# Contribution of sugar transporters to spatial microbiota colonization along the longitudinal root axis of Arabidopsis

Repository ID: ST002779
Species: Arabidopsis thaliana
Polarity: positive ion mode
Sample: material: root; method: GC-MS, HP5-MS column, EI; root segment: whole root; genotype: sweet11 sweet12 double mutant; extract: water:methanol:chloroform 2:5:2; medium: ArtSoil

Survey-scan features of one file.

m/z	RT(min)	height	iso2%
116.0	14.60	6.8e3	-
132.0	14.60	6.3e3	-
99.0	14.60	6.0e3	-
259.1	14.60	5.3e3	-
143.0	14.60	5.1e3	-
102.0	14.60	4.9e3	-
276.1	14.60	4.5e3	-
158.0	14.60	4.2e3	-
242.1	14.60	3.9e3	-
186.0	14.60	3.6e3	-
260.1	14.60	3.5e3	-
289.1	14.60	3.4e3	-
215.0	14.60	3.4e3	-
230.1	14.60	3.3e3	-
86.0	14.60	3.1e3	-
142.0	14.60	2.5e3	-
70.0	14.60	2.4e3	-
144.0	14.60	2.2e3	-
329.1	14.60	2.2e3	-
141.0	14.60	2.0e3	-
199.0	14.60	1.8e3	-
314.1	14.60	1.8e3	-
228.0	14.60	1.7e3	-
185.0	14.60	1.7e3	-
71.0	14.60	1.6e3	-
406.1	14.60	1.6e3	23
131.0	14.60	1.2e4	-
356.2	14.60	1.2e4	-
172.1	14.60	1.1e4	-
202.1	14.60	9.4e3	-
72.1	14.60	8.6e3	-
303.1	14.60	5.9e3	-
203.1	14.60	5.5e3	-
115.0	14.60	4.4e3	-
318.1	14.60	4.1e3	-
246.1	14.60	4.0e3	-
288.1	14.60	3.7e3	-
302.1	14.60	3.4e3	-
216.1	14.60	3.4e3	-
200.0	14.60	3.2e3	-
85.0	14.60	2.2e3	-
150.0	14.60	1.9e3	-
285.0	14.60	1.5e3	-
175.0	14.60	5.0e3	-
113.0	14.60	2.0e3	-
214.0	14.60	1.9e3	-
87.0	14.60	1.6e3	-
84.0	14.61	5.7e3	-
145.0	14.61	2.6e3	-
128.0	14.61	2.3e3	-
156.0	14.61	1.8e3	-
256.0	14.61	1.7e3	-
170.0	14.61	1.6e3	-
262.1	14.61	1.4e4	-
191.1	14.61	1.2e4	-
89.0	14.61	8.6e3	-
335.1	14.61	6.9e3	-
114.0	14.61	6.4e3	-
198.0	14.61	2.6e3	-
118.0	14.61	2.5e3	-
376.1	14.61	2.1e3	-
177.0	14.61	1.7e3	-
270.0	14.61	1.5e3	-
129.0	14.61	9.1e3	-
263.1	14.61	8.3e3	15
231.1	14.61	5.6e3	-
221.1	14.61	5.2e3	-
336.1	14.61	3.8e3	13
163.0	14.61	2.8e3	-
350.1	14.61	2.2e3	19
119.0	14.61	2.1e3	-
232.1	14.61	2.0e3	-
466.2	14.61	1.9e3	-
300.1	14.61	1.7e3	-
291.1	14.62	3.7e3	-
554.3	14.62	3.3e3	25
390.2	14.62	1.8e3	-
464.2	14.62	1.7e3	-
518.3	14.64	1.1e4	30
428.2	14.64	6.9e3	26
403.1	14.64	2.4e3	29
503.2	14.65	2.1e3	-
160.0	14.65	3.8e3	-
319.2	14.65	1.1e4	15
299.1	14.66	1.6e3	-
303.0	14.67	2.1e3	-
379.2	14.69	1.8e3	-
295.1	14.70	5.8e3	-
296.1	14.70	2.1e3	-
111.0	14.75	3.2e3	-
98.0	14.75	2.7e3	-
68.0	14.75	2.3e3	-
253.0	14.75	1.9e3	-
169.0	14.75	9.7e3	-
88.1	14.75	8.3e3	-
99.0	14.75	7.6e3	-
151.0	14.75	7.0e3	-
126.0	14.75	6.8e3	-
290.1	14.75	6.3e3	-
168.0	14.75	5.4e3	-
196.0	14.75	5.2e3	-
67.0	14.75	4.9e3	-
346.2	14.75	4.9e3	-
61.0	14.75	4.8e3	-
198.0	14.75	4.5e3	-
449.2	14.75	4.1e3	-
97.0	14.75	4.1e3	-
154.0	14.75	3.7e3	-
272.1	14.75	3.5e3	-
258.1	14.75	3.3e3	-
140.0	14.75	3.2e3	-
379.1	14.75	3.0e3	-
450.2	14.75	2.4e3	17
80.0	14.75	2.3e3	-
81.0	14.75	2.3e3	-
314.1	14.75	2.2e3	-
255.1	14.75	2.1e3	-
273.1	14.75	2.0e3	-
199.0	14.75	2.0e3	-
181.0	14.75	1.7e3	-
138.0	14.75	1.7e3	-
132.0	14.75	1.3e4	-
333.1	14.75	1.3e4	-
268.1	14.75	1.2e4	-
174.1	14.75	1.2e4	-
390.2	14.75	1.1e4	24
260.1	14.75	1.1e4	-
345.1	14.75	1.1e4	-
331.1	14.75	1.1e4	-
358.1	14.75	1.1e4	-
228.1	14.75	9.8e3	-
113.0	14.75	9.1e3	-
242.1	14.75	9.1e3	-
82.0	14.75	8.9e3	-
330.1	14.75	8.4e3	-
188.1	14.75	8.3e3	-
448.2	14.75	8.3e3	-
144.0	14.75	8.1e3	-
187.1	14.75	8.0e3	-
200.1	14.75	7.8e3	-
240.1	14.75	7.6e3	-
209.1	14.75	7.6e3	-
336.1	14.75	7.6e3	15
214.1	14.75	7.6e3	-
87.0	14.75	7.3e3	-
86.0	14.75	7.2e3	-
261.1	14.75	7.1e3	-
170.0	14.75	6.9e3	-
334.2	14.75	6.9e3	-
317.1	14.75	6.9e3	-
303.1	14.75	6.5e3	-
248.1	14.75	6.4e3	-
271.1	14.75	5.7e3	-
359.2	14.75	5.5e3	-
84.0	14.75	5.5e3	-
432.2	14.75	5.2e3	-
155.0	14.75	5.1e3	-
257.1	14.75	5.1e3	-
70.0	14.75	4.9e3	-
316.1	14.75	4.9e3	-
241.1	14.75	4.6e3	-
393.2	14.75	4.5e3	-
171.0	14.75	4.4e3	-
360.1	14.75	4.3e3	-
254.1	14.75	4.1e3	-
433.2	14.75	4.1e3	-
71.1	14.75	4.1e3	-
350.1	14.75	4.0e3	-
328.1	14.75	3.8e3	-
112.0	14.75	3.6e3	-
185.0	14.75	3.6e3	-
420.2	14.75	3.6e3	-
335.1	14.75	3.2e3	-
315.1	14.75	3.1e3	-
237.1	14.75	3.1e3	-
249.1	14.75	2.9e3	-
182.0	14.75	2.6e3	-
153.0	14.75	2.4e3	-
422.2	14.75	2.3e3	-
351.1	14.75	2.3e3	-
289.1	14.75	2.3e3	-
524.3	14.75	2.1e3	-
329.1	14.75	1.9e3	-
227.1	14.75	1.9e3	-
139.0	14.75	1.9e3	-
166.0	14.75	1.9e3	-
197.0	14.75	1.7e3	-
407.1	14.75	1.7e3	-
125.0	14.75	1.5e3	-
226.0	14.75	1.5e3	-
287.1	14.75	1.5e3	-
265.1	14.76	1.3e4	18
270.1	14.76	1.2e4	-
304.1	14.76	8.9e3	-
259.1	14.76	8.2e3	-
389.2	14.76	6.1e3	-
554.3	14.76	6.0e3	-
141.0	14.76	5.7e3	-
66.0	14.76	5.1e3	-
342.1	14.76	4.8e3	-
